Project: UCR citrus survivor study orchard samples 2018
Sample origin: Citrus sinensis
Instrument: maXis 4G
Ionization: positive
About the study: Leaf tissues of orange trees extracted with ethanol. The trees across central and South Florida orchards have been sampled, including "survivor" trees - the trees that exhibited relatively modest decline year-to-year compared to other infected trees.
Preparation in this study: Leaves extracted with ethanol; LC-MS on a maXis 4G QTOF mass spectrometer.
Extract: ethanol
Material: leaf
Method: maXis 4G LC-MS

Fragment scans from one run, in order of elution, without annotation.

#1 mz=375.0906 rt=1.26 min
Ion m/z	rel_int
127.0395	45
145.0527	25
147.0453	50
177.0531	29
188.0735	31
203.0505	39
213.0844	29
227.0531	45
229.0246	27
245.0637	69
271.0459	43
287.1083	38
289.0530	528
329.1201	116
342.2307	25
373.1123	757
373.1835	50
375.0933	1000

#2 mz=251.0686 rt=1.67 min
Ion m/z	rel_int
85.0287	237
86.0208	150
107.0484	992
115.0743	170
119.0866	146
128.0504	174
131.0509	304
134.0437	142
144.0611	158
147.1142	146
149.0621	182
158.1073	154
159.1204	249
163.1095	154
175.1513	277
190.0656	202
192.0674	265
200.0717	158
202.0135	146
209.0712	213
215.1436	348
251.0690	1000

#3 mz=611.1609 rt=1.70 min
Ion m/z	rel_int
145.0272	337
151.0400	378
177.0541	288
207.0648	456
229.0848	333
299.0532	313
311.0591	366
323.0495	331
341.0670	1000
349.1400	292
350.1467	311
353.0659	544
395.0762	605
407.0735	315
425.0881	245
455.1048	276
473.1066	568
474.1153	425
491.1172	427
515.1144	237
593.1453	976
611.1677	845

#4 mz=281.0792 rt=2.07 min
Ion m/z	rel_int
84.0822	75
86.0587	88
97.0690	62
118.0376	60
119.0879	68
121.0297	73
145.0278	260
162.0562	58
177.0538	1000
178.0608	241
183.0842	95
207.0620	70
208.1051	65
216.0644	96
219.0141	78
220.1300	135
236.0361	58
243.0043	85
271.0823	83
272.1906	82
279.0963	60
281.0814	612

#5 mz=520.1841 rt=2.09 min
Ion m/z	rel_int
117.0327	77
121.0649	98
145.0291	347
147.0450	74
149.0596	73
175.0395	198
177.0544	1000
178.0588	151
179.0712	107
201.0540	80
207.0663	613
208.0671	86
219.1009	145
259.0970	176
276.1246	63
286.0699	103
325.1063	63
355.1187	145
358.1282	59
373.1296	216
374.1330	65
517.2312	107

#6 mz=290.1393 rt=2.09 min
Ion m/z	rel_int
103.0383	134
156.0437	66
162.0601	65
175.0383	59
188.0702	253
189.0717	102
201.0379	77
218.0787	343
219.0230	63
225.0795	64
227.0604	69
229.0853	167
240.0983	60
242.0844	113
244.9973	63
245.2923	60
251.0720	255
252.0727	72
272.1262	295
273.1361	65
275.0769	80
290.1410	1000

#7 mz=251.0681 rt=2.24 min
Ion m/z	rel_int
81.0703	129
93.0702	345
95.0528	117
112.1200	123
117.0922	114
127.0383	310
142.0773	202
144.0528	181
145.0286	181
147.0517	158
151.0396	123
157.1038	205
169.0644	135
188.0808	178
195.0632	120
217.0598	117
217.1265	219
219.0673	205
223.1005	120
232.0616	205
245.0267	129
251.0655	1000

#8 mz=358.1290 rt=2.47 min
Ion m/z	rel_int
269.0316	43
270.0792	45
282.0795	34
284.0560	222
285.0605	41
286.0715	1000
287.0769	126
312.1259	53
340.1180	60
358.1293	402

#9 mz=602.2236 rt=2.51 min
Ion m/z	rel_int
175.0386	102
175.0611	130
177.0524	69
189.0779	420
190.0845	190
191.0885	66
207.0652	219
208.0702	82
216.0982	60
232.0967	1000
233.0994	132
234.1119	767
235.1149	100
249.1129	251
259.1007	59
267.1255	61
345.2407	90
394.1504	152
396.1646	125
599.1960	78
600.2114	653
602.2209	424

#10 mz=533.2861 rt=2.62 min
Ion m/z	rel_int
119.0498	54
147.0448	99
160.0763	73
175.0390	260
176.0416	34
177.0538	38
207.0656	1000
208.0694	123
351.1082	54
369.1188	122
533.2865	701

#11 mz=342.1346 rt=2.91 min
Ion m/z	rel_int
81.0307	65
107.0858	51
123.0426	39
133.0638	88
137.0588	148
149.0979	49
181.0429	49
199.0714	39
207.0663	53
219.1430	50
243.1744	63
255.0516	197
268.0597	94
270.0765	1000
271.0823	99
282.1115	37
291.0902	37
294.0784	52
313.1066	40
324.1202	101
325.1116	42
342.1374	694

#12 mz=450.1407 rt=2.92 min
Ion m/z	rel_int
135.1181	34
145.0339	43
163.0605	40
170.0618	31
199.0627	47
202.0869	50
204.0668	51
227.0600	125
228.0645	38
255.0514	276
272.1279	77
273.0647	425
274.0665	32
274.1461	79
287.0507	44
288.0862	1000
289.0959	89
413.1855	33
450.1429	646

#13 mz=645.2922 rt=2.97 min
Ion m/z	rel_int
85.0286	179
120.0802	474
127.0386	233
144.1029	270
145.0260	159
147.0439	163
175.0383	293
177.0550	463
207.0670	1000
209.0849	148
273.1482	156
293.1266	159
325.1063	224
329.0809	203
381.2596	159
409.1104	395
502.1978	539
503.1934	159
642.2562	168
643.2337	191
643.3314	159
645.2994	745

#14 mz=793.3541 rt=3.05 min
Ion m/z	rel_int
145.1002	160
167.0730	162
175.0386	102
177.0558	389
181.0494	96
183.1490	370
185.0935	123
190.0827	164
201.0527	100
207.0650	432
208.0689	137
211.1463	105
214.0545	113
242.1090	86
303.0931	85
312.1921	194
437.1567	121
471.2050	109
730.3491	89
775.3568	102
791.4028	95
793.3555	1000

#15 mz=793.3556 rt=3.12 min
Ion m/z	rel_int
136.0767	104
137.0611	86
162.0540	126
163.0682	67
167.0743	100
175.0369	68
177.0541	233
207.0654	201
208.0695	85
249.0920	123
263.1434	71
269.1219	75
283.1107	104
303.0513	235
369.1245	75
482.1701	75
729.3627	76
775.3300	93
790.3246	68
791.2968	125
791.3666	99
793.3575	1000

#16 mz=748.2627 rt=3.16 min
Ion m/z	rel_int
147.0422	90
149.0600	129
161.0601	127
163.0782	75
167.0701	370
175.0385	122
177.0563	239
181.0500	601
191.0696	588
192.0681	76
195.0637	83
207.0670	383
209.0825	1000
210.0839	112
263.0903	252
329.1053	83
337.1083	75
355.1157	94
385.1307	97
417.1545	690
418.1559	219
745.3296	90

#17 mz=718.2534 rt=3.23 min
Ion m/z	rel_int
131.0497	146
137.0588	625
149.0597	209
151.0394	519
163.0760	254
167.0723	204
175.0404	192
177.0536	244
181.0499	263
181.0879	129
191.0704	746
207.0658	506
209.0819	1000
210.0854	136
263.0933	181
325.1020	111
355.1201	116
387.1448	932
388.1468	124
417.1613	144
471.1527	111
635.1925	118

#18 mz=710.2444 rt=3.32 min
Ion m/z	rel_int
127.0379	145
137.0607	180
145.0277	240
147.0432	170
153.0572	184
163.0757	111
175.0392	260
177.0548	1000
178.0550	162
207.0658	503
231.0506	144
265.0848	219
293.0802	207
325.1076	724
326.1411	379
353.1076	197
413.1747	142
468.1329	269
500.1544	353
501.1577	133
694.2471	342
695.2451	112

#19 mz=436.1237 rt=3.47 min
Ion m/z	rel_int
228.0677	30
230.0486	33
231.0516	159
259.0464	86
274.0709	1000
275.0777	176
436.1234	702

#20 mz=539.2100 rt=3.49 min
Ion m/z	rel_int
133.0907	70
149.0966	64
175.0376	120
207.0675	186
271.1378	81
281.0769	534
282.0822	68
284.0936	230
285.0917	72
288.0871	113
356.1473	92
374.1610	68
435.1663	70
446.1442	114
447.1507	71
451.1911	80
453.1721	605
454.1721	133
536.2141	186
537.2285	167
537.2620	114
539.2095	1000

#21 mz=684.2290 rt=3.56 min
Ion m/z	rel_int
116.0483	35
134.0603	1000
135.0634	90
152.0703	61
296.1135	244
297.1182	50
684.2281	114

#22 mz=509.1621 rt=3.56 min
Ion m/z	rel_int
145.0278	101
145.0622	65
156.0981	68
165.0948	88
177.0549	245
193.0748	64
207.0638	106
244.0972	72
251.0648	291
269.0809	70
273.0624	113
281.0785	807
282.0807	109
283.1685	70
299.0896	71
302.0646	71
328.1195	67
329.1681	66
423.1269	365
424.1314	110
507.2204	347
509.1621	1000

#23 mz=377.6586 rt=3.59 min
Ion m/z	rel_int
99.0436	14
167.0676	19
181.0631	21
219.0807	21
266.1129	21
276.1176	15
297.1062	16
322.7731	17
339.6512	15
345.6519	39
348.6535	14
353.6556	24
354.1572	32
354.6593	38
359.6503	51
360.1462	29
361.6507	27
362.6545	74
363.1516	41
368.6501	93
369.1608	22
377.6584	1000

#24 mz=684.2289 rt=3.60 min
Ion m/z	rel_int
109.0295	47
127.0385	129
133.1037	56
134.0604	1000
135.0623	70
165.0902	71
175.0386	94
177.0580	77
187.1083	49
207.0652	284
229.0985	47
285.0638	47
296.1143	291
303.0756	64
318.0984	107
345.0604	68
375.1078	375
376.1129	85
377.6562	72
378.1674	65
682.2057	50
684.2318	144

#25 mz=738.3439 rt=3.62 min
Ion m/z	rel_int
123.1196	42
137.0586	66
137.0944	58
145.0268	65
165.0907	155
167.0710	81
175.0378	97
177.0540	138
207.0654	240
305.0811	76
325.1106	113
326.1150	59
337.1080	80
355.1103	43
385.1254	57
491.3285	99
664.3370	48
690.3152	50
692.3468	105
710.3512	67
736.3649	840
738.3445	1000

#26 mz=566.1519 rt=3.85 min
Ion m/z	rel_int
175.0386	36
177.0558	44
207.0654	81
229.0730	43
257.0686	124
285.0630	172
286.0685	50
302.0656	55
303.0748	84
318.0975	1000
319.1032	152
320.1009	57
566.1547	512

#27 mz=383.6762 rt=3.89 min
Ion m/z	rel_int
107.0486	18
279.1396	10
287.1405	12
298.1346	18
304.1313	29
313.1382	36
326.1619	19
327.1368	11
346.1559	16
354.6732	20
355.1775	10
360.6750	35
361.1726	25
368.6740	43
369.1723	29
369.6782	41
370.1801	15
374.6700	188
375.1726	61
375.6721	14
376.6608	10
383.6758	1000

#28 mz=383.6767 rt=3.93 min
Ion m/z	rel_int
86.0972	11
107.0474	26
165.0690	11
193.0673	11
197.0726	11
207.0580	11
245.0854	11
248.0751	13
304.1318	22
313.1455	58
314.1499	13
323.0985	11
354.6703	23
355.1513	13
360.6706	18
361.1633	16
368.6765	29
369.6780	15
370.1841	21
374.6696	60
375.1755	40
383.6767	1000

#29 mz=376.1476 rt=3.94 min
Ion m/z	rel_int
119.0846	13
130.0652	200
131.0699	16
170.0598	60
192.0699	10
225.1693	10
231.0759	14
251.0944	10
260.0685	9
290.0801	13
292.1021	9
296.1009	9
304.0821	9
306.1122	14
312.1207	20
322.1145	14
340.1332	12
345.2714	9
356.1341	10
360.0820	13
374.1026	12
376.1480	1000

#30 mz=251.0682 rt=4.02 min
Ion m/z	rel_int
106.0295	87
136.0213	93
145.0527	67
153.0361	67
153.1091	73
155.0560	73
187.0839	124
195.0676	104
201.1707	73
207.1313	93
229.0870	79
232.0564	81
239.1845	93
241.1950	96
251.0711	1000

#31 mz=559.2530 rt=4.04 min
Ion m/z	rel_int
111.0545	164
119.0842	109
129.0701	105
131.0875	116
133.1016	258
145.0522	155
145.1026	131
149.0938	105
159.1152	116
161.1355	105
186.1013	120
188.0719	104
194.0469	138
199.1135	122
203.1056	113
207.0664	294
229.0786	158
243.1375	109
316.1568	104
397.1608	109
514.2180	105
559.2535	1000

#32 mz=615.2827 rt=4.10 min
Ion m/z	rel_int
120.0821	656
121.0863	394
140.0707	282
146.0607	548
153.0184	315
167.0646	353
168.0630	552
175.1449	291
187.0843	353
207.0680	415
209.0971	307
222.0782	543
293.1232	295
331.0846	718
339.0953	320
347.2426	282
369.1390	332
371.1503	278
474.2058	432
613.2240	344
613.3294	469
615.2834	1000

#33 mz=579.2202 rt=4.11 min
Ion m/z	rel_int
85.0282	108
123.1184	87
127.0399	88
177.0536	131
194.0437	146
207.0639	120
234.0776	81
244.0613	105
253.0967	218
271.1072	77
272.0521	72
295.1050	215
313.1184	1000
314.1218	220
316.1564	82
331.1306	194
349.1394	394
351.0877	146
351.2131	166
448.1001	113
475.1689	237
561.1993	162

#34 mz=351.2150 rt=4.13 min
Ion m/z	rel_int
80.0535	29
101.0649	30
130.0839	27
144.0435	24
169.1243	31
183.0038	24
190.0858	34
192.1058	28
201.1242	24
222.0981	24
255.0764	25
257.1214	25
273.0692	39
282.2212	25
294.2512	35
303.0606	41
312.1618	27
321.6579	25
332.1200	29
335.1003	24
349.1435	205
351.2148	1000

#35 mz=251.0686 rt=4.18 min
Ion m/z	rel_int
81.0620	112
85.0982	112
105.0301	80
141.0332	83
147.0789	121
163.1047	70
179.0749	96
180.0800	112
181.0884	105
206.0747	96
209.9902	64
235.1739	83
251.0722	1000

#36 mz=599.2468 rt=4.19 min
Ion m/z	rel_int
121.1028	465
167.0710	754
175.0416	443
179.0741	438
199.1467	434
201.0538	346
207.0746	316
295.1615	324
297.2250	320
337.0977	386
339.1357	390
345.2347	860
369.1089	312
439.1863	307
473.3294	320
474.7243	496
475.2323	399
553.2037	610
554.2048	307
597.2816	373
597.3520	408
599.2488	1000

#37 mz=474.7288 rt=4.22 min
Ion m/z	rel_int
127.0384	73
165.0900	93
177.0544	109
178.0461	108
205.0810	60
207.0664	79
229.0854	276
229.1222	60
245.1192	74
251.0710	290
260.0306	56
342.2193	61
388.6755	68
408.2085	73
411.2090	58
451.7243	66
459.7191	66
465.7281	187
466.2239	107
466.7320	92
472.2049	69
474.7301	1000

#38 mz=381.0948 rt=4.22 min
Ion m/z	rel_int
115.9664	25
120.0816	28
123.0826	38
131.0510	27
140.1470	35
153.0199	56
153.0612	24
166.0760	24
173.0629	28
193.1067	44
195.0224	23
245.0440	29
249.1452	27
258.0739	30
286.0612	26
313.1434	116
313.1990	35
350.2545	25
351.0458	73
379.1198	25
379.2228	50
381.0946	1000

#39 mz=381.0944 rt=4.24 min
Ion m/z	rel_int
84.0922	49
86.0947	70
88.0312	59
97.0303	78
129.0995	77
133.1020	50
156.0901	48
174.0536	81
182.0775	53
185.1030	54
191.1461	47
202.0756	48
218.0775	55
313.1428	361
321.0707	47
323.1324	136
332.6621	50
352.2214	56
366.0692	54
379.1401	49
379.2469	93
381.0951	1000

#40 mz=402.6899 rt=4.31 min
Ion m/z	rel_int
86.0955	53
121.0620	27
130.0680	152
162.0664	34
169.1220	28
207.0782	26
218.0917	27
247.1255	38
266.0821	28
270.1179	35
275.1337	29
277.0975	29
288.0550	28
311.1500	31
335.1236	34
339.1268	26
339.1610	40
353.1750	50
357.0854	38
377.1370	36
394.2179	30
402.6895	1000

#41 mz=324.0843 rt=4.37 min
Ion m/z	rel_int
85.0288	62
146.0614	53
157.0643	66
175.0762	78
181.0612	83
183.0803	66
185.0581	50
239.0699	191
241.0478	203
243.0628	70
253.0882	80
255.0725	102
259.0981	134
271.0954	182
281.0852	223
282.0789	92
285.1083	98
297.1180	181
299.0811	65
309.0625	102
310.0621	95
324.0818	1000

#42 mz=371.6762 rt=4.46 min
Ion m/z	rel_int
242.0528	41
253.0490	40
256.0486	38
257.1052	49
258.0751	45
271.0604	193
272.0619	56
284.1471	57
286.0783	210
287.0634	42
314.0814	153
317.0630	47
327.6517	115
328.1529	72
340.6575	128
342.0726	117
349.6587	123
350.1640	60
357.1210	85
360.0859	142
362.6679	49
371.6780	1000

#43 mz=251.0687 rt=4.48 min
Ion m/z	rel_int
123.1168	139
125.0979	193
127.0465	81
139.0746	108
149.0956	103
173.0968	144
175.0766	103
190.0873	117
229.0830	166
229.1227	135
233.1070	130
235.0691	184
235.2099	126
251.0683	1000

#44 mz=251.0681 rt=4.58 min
Ion m/z	rel_int
123.1173	122
145.0502	130
167.0992	118
172.0774	80
191.0653	97
191.1444	55
218.0964	113
236.1055	92
242.1167	151
249.1512	177
251.0685	1000

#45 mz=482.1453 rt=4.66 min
Ion m/z	rel_int
130.0640	38
145.1013	70
160.0790	32
173.0628	38
181.0466	58
188.0692	39
202.0510	74
216.0631	41
223.0946	33
229.0842	32
244.0617	616
245.0614	58
251.0686	499
252.0724	142
259.0974	65
272.0555	735
273.0614	188
274.0694	42
314.0665	52
417.8791	33
464.1428	47
482.1451	1000

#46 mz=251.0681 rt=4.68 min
Ion m/z	rel_int
96.0492	114
153.0539	84
166.1108	129
169.0659	129
191.1111	122
195.0694	300
209.0839	251
251.0710	1000

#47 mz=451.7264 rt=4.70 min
Ion m/z	rel_int
179.1222	9
229.0854	9
243.1003	9
261.1217	13
287.1276	9
310.1534	19
315.6682	9
324.6545	9
345.6622	15
352.6794	13
353.1736	9
354.1512	8
359.1737	9
388.1952	13
389.2006	11
389.7096	10
393.1957	8
402.2085	20
402.7112	13
437.7293	34
438.2319	22
451.7260	1000

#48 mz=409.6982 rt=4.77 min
Ion m/z	rel_int
130.0646	111
145.0279	10
170.0581	14
217.0820	11
229.0900	12
257.0674	8
267.0893	8
316.6579	13
324.6652	21
331.6729	16
338.8367	12
344.1528	10
345.1692	15
347.6814	9
360.1813	29
360.6808	16
374.1817	20
395.6963	10
396.2047	12
407.2054	11
407.2458	8
409.6984	1000

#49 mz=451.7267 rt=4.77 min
Ion m/z	rel_int
243.1048	10
280.1297	10
294.1506	9
304.1457	12
324.1516	14
345.6680	28
352.6756	22
353.1700	11
381.1909	10
388.1911	38
388.6963	17
389.7063	17
402.2049	47
402.7178	14
403.1609	9
407.2075	9
409.6949	10
423.7266	10
437.7285	65
438.2343	13
438.7290	13
451.7267	1000

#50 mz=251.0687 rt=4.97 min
Ion m/z	rel_int
95.0851	162
107.0840	94
123.0413	192
149.0629	137
165.0918	111
167.0690	124
187.1406	150
190.0190	201
191.0667	145
195.0708	115
204.0786	90
205.1182	197
206.0914	137
211.1041	150
221.0519	218
221.1218	158
232.1354	107
238.8575	111
239.9345	73
251.0677	1000

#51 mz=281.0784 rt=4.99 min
Ion m/z	rel_int
90.9374	36
94.0333	68
95.0472	73
109.0661	99
156.0775	94
158.1229	41
167.0703	104
182.0946	77
191.0155	77
191.8794	36
208.9720	75
221.0981	44
227.0713	61
249.0822	48
257.0605	56
259.0938	109
266.1587	36
269.0094	80
279.1670	82
281.0814	1000

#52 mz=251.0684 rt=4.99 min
Ion m/z	rel_int
96.0791	56
107.0847	155
121.0662	116
135.1193	147
138.1086	91
141.0889	164
146.0718	147
151.0769	108
159.0741	142
165.0755	129
182.0882	108
194.0822	91
205.1256	129
207.1384	116
209.0301	91
221.1152	836
228.0497	116
229.0040	116
235.1348	177
249.1095	259
251.0651	1000

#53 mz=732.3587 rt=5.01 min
Ion m/z	rel_int
83.0493	54
100.0759	31
145.0992	33
147.1189	43
155.0855	34
159.1157	37
165.0678	38
171.1157	44
209.1358	42
229.0875	117
273.0626	36
325.2187	59
449.1976	41
465.2963	37
497.1364	47
511.1549	92
512.1559	50
569.1948	172
570.1966	56
688.3672	62
719.2759	39
732.3578	1000

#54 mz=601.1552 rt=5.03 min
Ion m/z	rel_int
177.0549	1000
178.0598	153
242.0449	135
248.1278	133
255.1390	111
265.1541	257
267.0511	164
268.0979	116
280.0610	174
281.0626	120
296.0967	115
308.0563	129
310.1080	669
324.0876	138
324.1240	174
338.1020	842
339.1069	124
345.2393	219
353.1022	818
354.1054	240
488.1715	261
514.1495	304

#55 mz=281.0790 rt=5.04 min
Ion m/z	rel_int
82.0696	98
123.0827	147
123.1183	107
130.0796	95
145.0637	107
159.0861	95
168.0002	114
208.0994	150
215.0859	92
216.0654	98
216.9850	98
223.0917	92
229.1821	114
237.1058	104
239.0618	110
239.8234	129
243.1048	110
248.1222	104
257.0760	181
259.1059	104
263.2211	147
281.0809	1000

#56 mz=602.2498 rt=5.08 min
Ion m/z	rel_int
127.0408	32
145.0287	64
177.0538	203
178.0407	42
242.0447	45
243.1729	32
244.0601	37
271.0407	32
282.0666	47
295.0821	56
310.1093	200
311.0825	32
311.1085	60
327.1587	38
338.1031	202
340.1223	37
345.2383	50
346.1035	45
349.1369	44
354.1053	54
514.1531	58
602.2495	1000

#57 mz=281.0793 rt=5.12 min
Ion m/z	rel_int
97.0664	135
127.0178	97
137.1323	85
140.1445	118
147.1149	76
181.0840	71
181.1530	103
186.1572	88
195.0400	91
200.0928	103
210.0578	76
214.0532	118
219.1406	94
223.1279	121
233.0408	106
254.1035	82
256.0786	100
261.1706	85
265.1791	97
271.1145	103
279.0741	115
281.0807	1000

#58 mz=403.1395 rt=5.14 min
Ion m/z	rel_int
105.0436	71
149.1264	79
156.0729	55
181.0172	79
211.0256	74
226.0594	62
234.9292	52
251.0678	82
298.0460	64
327.0901	72
334.1142	92
335.1267	89
339.0999	60
343.0745	74
347.0771	74
355.0814	120
369.0999	51
373.0898	290
387.1096	54
394.0869	67
401.1500	64
403.1422	1000

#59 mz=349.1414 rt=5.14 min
Ion m/z	rel_int
119.0858	89
143.0981	122
169.1224	91
179.1443	129
186.0600	131
215.0169	94
218.1319	91
238.1374	105
244.9950	94
272.0546	87
284.0651	103
287.1555	96
291.1958	94
308.0894	89
309.0408	101
311.0632	89
321.2024	84
326.0867	96
327.1661	96
347.1033	152
347.1864	101
349.1386	1000

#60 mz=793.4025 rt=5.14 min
Ion m/z	rel_int
133.0635	83
133.0997	84
157.0969	81
173.1346	97
177.0567	85
195.1156	110
213.1620	89
227.1783	137
259.0930	107
297.2252	110
369.2783	1000
370.2836	334
387.2905	91
395.2579	320
396.2670	89
413.2683	101
467.3154	251
468.3165	134
527.3372	110
529.3531	81
537.2141	107
791.3943	101

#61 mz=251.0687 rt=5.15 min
Ion m/z	rel_int
87.0095	74
123.0792	103
133.1004	39
135.1100	76
140.0426	134
165.0725	87
182.0537	92
192.0984	66
199.0995	87
219.0893	116
221.0524	129
225.0536	55
227.9591	47
229.0690	92
230.0520	61
233.0392	68
248.7917	61
251.0653	1000

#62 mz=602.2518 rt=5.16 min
Ion m/z	rel_int
120.0796	96
153.0185	143
177.0551	296
207.0684	97
243.1726	107
268.1015	91
282.0769	130
338.0897	90
345.2352	429
346.2429	170
349.1463	401
353.1022	513
354.1180	126
358.6612	86
466.2975	91
484.1275	115
488.1712	120
505.3397	112
524.1260	90
599.0933	94
599.3195	116
602.2537	1000

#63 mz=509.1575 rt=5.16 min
Ion m/z	rel_int
121.1037	55
128.0561	51
161.0605	78
175.0784	47
177.0927	101
190.0644	50
191.0647	58
214.0956	50
227.0296	68
230.0927	49
251.0693	360
252.0742	112
258.0722	71
259.0998	70
269.0768	120
280.1335	75
281.0793	1000
282.0837	159
299.0829	114
444.7853	49
450.1170	60
507.2125	89
